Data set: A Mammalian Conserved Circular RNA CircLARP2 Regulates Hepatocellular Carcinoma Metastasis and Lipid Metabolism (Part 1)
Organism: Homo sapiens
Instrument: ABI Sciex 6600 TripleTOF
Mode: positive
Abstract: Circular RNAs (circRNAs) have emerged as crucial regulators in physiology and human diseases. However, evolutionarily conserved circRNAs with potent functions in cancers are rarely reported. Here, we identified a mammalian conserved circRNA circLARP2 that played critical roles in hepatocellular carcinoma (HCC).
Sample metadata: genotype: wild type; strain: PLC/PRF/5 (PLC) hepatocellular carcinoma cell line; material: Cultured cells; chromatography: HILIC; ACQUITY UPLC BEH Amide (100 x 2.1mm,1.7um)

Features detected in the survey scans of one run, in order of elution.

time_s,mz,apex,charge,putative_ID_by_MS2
518,688.4897,3.0e7,1,
518,780.5513,6.9e8,1,C44H78NO8P [M+H]+
518,802.5337,4.1e7,1,C44H78NO8P [M+Na]+
522,601.5175,3.0e7,1,C39H69O4+
524,806.5670,2.9e8,1,C46H81NO8P+
524,664.5258,6.8e7,1,C36H75NO7P+
526,718.5359,9.5e8,1,
526,740.5181,4.8e7,1,
527,719.5690,9.8e7,1,C39H79N2O7P [M+H]+
531,768.5517,7.5e7,1,
532,1087.6840,6.5e7,1,
533,690.5410,6.2e7,1,C38H77NO7P+
534,744.5516,7.1e8,1,C41H78NO8P [M+H]+
534,782.5671,2.7e8,1,
534,766.5326,3.1e7,1,
538,1024.6755,1.3e8,1,
539,1046.6573,1.2e8,1,
539,794.5668,8.0e7,1,C45H80NO8P [M+H]+
539,738.5052,5.7e7,1,
539,1006.6650,5.1e7,1,
539,520.5077,4.9e7,1,C34H66NO2+
539,777.6097,3.2e7,1,
540,776.5566,4.0e7,1,C45H79NO7P+
541,730.5360,3.5e8,1,C40H77NO8P+
544,764.5202,6.1e7,1,C43H75NO8P+
544,828.5492,6.1e7,1,C46H80NO8P [M+Na]+
545,601.5177,5.5e7,1,C39H69O4+
545,651.5327,5.3e7,1,C43H72O5 [M+H-H2O]+
546,806.5667,4.4e9,1,C46H81NO8P+
546,627.5336,3.7e7,-,C41H72O5 [M+H-H2O]+
547,1612.1290,1.2e8,1,
548,1509.1340,2.2e8,1,
549,764.5566,3.2e8,1,PC O-36:6; C44H78NO7P [M+H]+
549,770.5670,1.0e8,1,C43H80NO8P [M+H]+
550,703.5726,6.6e9,1,
550,1406.1393,3.0e8,1,
550,725.5548,7.4e7,1,
550,1535.1503,4.0e7,1,
550,685.5627,2.9e7,1,
553,1409.0991,1.7e8,1,
553,1538.1117,5.9e7,-,
554,832.5825,1.4e9,1,C48H82NO8P [M+H]+
554,706.5360,4.0e9,1,C38H77NO8P+
554,728.5189,4.0e7,1,
555,1412.0627,1.6e8,1,
555,790.5727,1.3e8,1,C46H81NO7P+
555,1539.1164,6.6e7,1,
557,862.6231,5.1e7,-,Hex2Cer 34:1;O2; C46H87NO13 [M+H]+
557,520.5079,3.2e7,1,C34H66NO2+
558,1438.0805,1.2e8,1,
558,836.5417,1.0e8,1,PS 40:6; C46H78NO10P [M+H]+
558,776.5777,4.6e7,1,
559,577.5176,5.9e7,1,C37H70O5 [M+H-H2O]+
559,651.5328,4.3e7,1,C43H72O5 [M+H-H2O]+
559,754.5341,4.2e7,1,
559,1435.1204,3.2e7,1,
559,603.5333,8.7e7,1,C39H71O4+
559,678.5403,3.9e7,1,C37H76NO7P [M+H]+
560,766.5725,1.0e8,1,C44H81NO7P+
561,1464.0973,6.4e8,1,
561,729.5884,8.8e7,1,C41H82N2O6P+
562,732.5514,1.0e10,1,
562,627.5332,2.8e8,1,C41H71O4+
562,904.5885,5.3e7,1,
562,887.5612,4.3e7,1,
566,1514.1134,8.6e7,1,
566,782.5671,1.3e9,1,
567,764.5205,2.2e8,1,PE 38:6; C43H74NO8P [M+H]+
567,623.5021,6.0e7,1,C41H67O4+
570,758.5670,6.4e9,1,C42H81NO8P+
570,1540.1291,8.9e7,1,
570,762.5261,6.8e7,1,PS 34:1; C40H76NO10P [M+H]+
571,1490.1133,2.5e8,1,
571,1516.1284,2.1e8,1,
571,1566.1447,6.3e7,1,
573,808.5829,1.1e9,1,
573,790.5358,3.4e8,1,C45H77NO8P+
573,722.5101,1.4e8,1,C41H73NO7P+
573,577.5177,8.6e7,1,C37H69O4+
573,649.5175,8.0e7,-,
573,1568.1523,3.3e7,-,
574,834.5986,1.7e8,1,C48H84NO8P [M+H]+
574,1522.1172,4.2e7,1,
574,650.5208,3.1e7,-,
576,790.5721,1.5e9,1,PC O-38:7; C46H80NO7P [M+H]+
576,748.5255,3.0e7,1,C43H75NO7P+
577,720.5520,2.3e8,1,C39H79NO8P+
577,1548.1339,7.8e7,1,
579,1463.1507,3.3e7,1,
579,705.5887,6.1e8,1,C39H82N2O6P+
579,540.5339,1.0e8,1,C34H70NO3+
581,682.5601,1.2e8,1,C40H77NO8 [M+H-H2O]+
581,700.5705,6.9e7,1,HexCer 34:1;O2; C40H77NO8 [M+H]+
581,520.5078,5.2e7,1,C34H66NO2+
582,816.5879,8.0e8,1,C48H82NO7P [M+H]+
582,1574.1499,4.0e7,1,
583,1542.1447,7.5e7,1,
583,820.5822,6.6e7,1,C47H83NO8P+
585,784.5827,2.9e9,1,
585,690.5054,3.0e8,1,
585,549.4865,1.6e8,1,C35H66O5 [M+H-H2O]+
585,770.5675,6.6e7,1,C43H81NO8P+
585,1568.1604,4.0e7,1,
585,603.5332,6.4e7,1,C39H71O4+
585,846.5987,3.2e7,1,
586,599.5021,1.3e8,1,
587,740.5207,4.1e8,1,C41H75NO8P+
588,690.5411,1.1e9,1,C38H77NO7P+
588,792.5879,1.4e9,1,
589,717.5890,1.8e8,1,SM 35:1;O2; C40H81N2O6P [M+H]+
590,796.5824,6.1e7,1,C45H83NO8P+
591,720.5519,6.7e8,1,C39H79NO8P+
591,716.5205,3.6e8,1,C39H75NO8P+
591,834.5987,1.7e8,1,C48H84NO8P [M+H]+
591,575.5022,1.4e8,1,
591,1194.8153,8.1e7,1,
591,629.5490,6.9e7,1,C41H73O4+
592,818.6036,8.8e8,1,
592,766.5360,4.3e8,1,C43H77NO8P+
593,625.5176,1.2e8,1,C41H69O4+
594,808.5831,2.4e8,1,
594,792.5519,4.1e7,1,C45H79NO8P+
595,716.5565,1.3e9,1,C40H78NO7P [M+H]+
595,860.6146,5.9e7,1,
597,1462.1198,4.8e7,1,
597,1530.1450,3.1e7,1,
597,746.5673,3.8e9,1,C41H80NO8P [M+H]+
597,766.5723,1.2e9,1,PC O-36:5; C44H80NO7P [M+H]+
597,692.5572,4.1e8,1,C38H79NO7P+
597,1512.1343,3.9e7,1,
599,1492.1302,6.6e7,1,
600,748.5254,1.3e9,1,
600,607.5072,8.9e7,1,
600,1496.0372,7.8e7,1,
600,1494.0839,5.5e7,1,
601,364.2602,3.2e7,1,
601,1538.1503,3.1e7,1,
601,792.5880,9.3e8,1,
601,804.5879,5.1e7,1,C47H82NO7P [M+H]+
601,385.2727,4.6e7,1,C25H37O3+
603,812.6051,4.6e7,-,
603,796.5816,4.3e7,1,C45H83NO8P+
605,772.5828,1.9e9,1,C43H82NO8P [M+H]+
605,774.5409,4.4e8,1,C45H77NO7P+
605,742.5358,1.4e8,1,C41H77NO8P+
605,822.5980,4.0e7,1,C47H85NO8P+
605,633.5225,3.3e7,1,
606,601.5178,5.4e7,1,C39H70O5 [M+H-H2O]+
607,1490.1532,3.6e7,1,
608,718.5724,2.2e9,1,C40H81NO7P+
608,1436.1378,3.3e7,1,C80H161N2O14P2+
609,1486.1556,3.3e7,1,
610,768.5879,1.1e9,1,C44H83NO7P+
611,742.5721,7.0e8,1,
612,766.5357,1.2e8,1,C43H77NO8P+
612,625.5173,3.4e7,1,C41H69O4+
613,794.6034,1.1e9,1,C46H84NO7P [M+H]+
613,804.5880,1.1e8,1,C47H82NO7P [M+H]+
613,704.5566,1.1e8,-,C39H79NO7P+
613,629.5487,2.2e8,1,
613,906.6046,3.9e7,1,PI 38:3; C47H85O13P [M+NH4]+
613,889.5774,3.2e7,1,
615,754.5725,4.0e7,1,C43H81NO7P+
616,820.6192,2.2e8,1,C48H86NO7P [M+H]+
616,799.6020,7.0e7,1,
618,834.5984,1.1e9,1,C48H84NO8P [M+H]+
618,784.5830,7.5e8,1,
618,860.6143,2.2e8,1,
618,798.5987,1.4e8,-,C45H85NO8P+
618,704.5209,7.6e7,1,C38H75NO8P+
618,731.5753,3.3e7,-,
620,674.5104,1.6e8,1,
620,583.5073,8.3e7,1,C39H67O3+
620,1448.0449,4.3e7,1,
620,364.2602,4.0e7,1,
620,563.5024,3.3e7,1,C36H67O4+
620,361.2728,3.3e7,1,C23H37O3+
621,724.5256,9.6e8,1,
621,744.5878,7.6e8,1,
621,818.6039,1.2e8,1,
621,706.5718,8.6e7,1,PC O-31:0; C39H80NO7P [M+H]+
621,780.5884,8.3e7,1,C45H82NO7P [M+H]+
622,810.5987,3.1e8,1,C46H84NO8P [M+H]+
622,792.5883,1.8e8,1,
622,1474.0608,3.1e7,1,
623,836.6114,2.7e8,1,
623,806.6040,6.6e7,1,C47H84NO7P [M+H]+
624,762.5417,4.8e7,1,
624,609.5228,4.6e7,1,
624,734.5674,2.9e9,1,
624,750.5413,5.8e8,1,C43H77NO7P+
624,704.5568,2.5e8,1,C39H79NO7P+
624,770.6032,1.7e8,1,
624,700.5261,6.5e7,1,C39H75NO7P+
624,844.6196,3.5e7,1,PC O-42:8; C50H86NO7P [M+H]+
624,589.5178,3.1e7,1,C38H69O4+
625,730.5364,6.5e7,1,C40H77NO8P+
625,1484.1027,2.9e7,1,
626,1468.1285,6.1e7,1,
627,731.6048,5.0e8,1,SM 36:1;O2; C41H83N2O6P [M+H]+
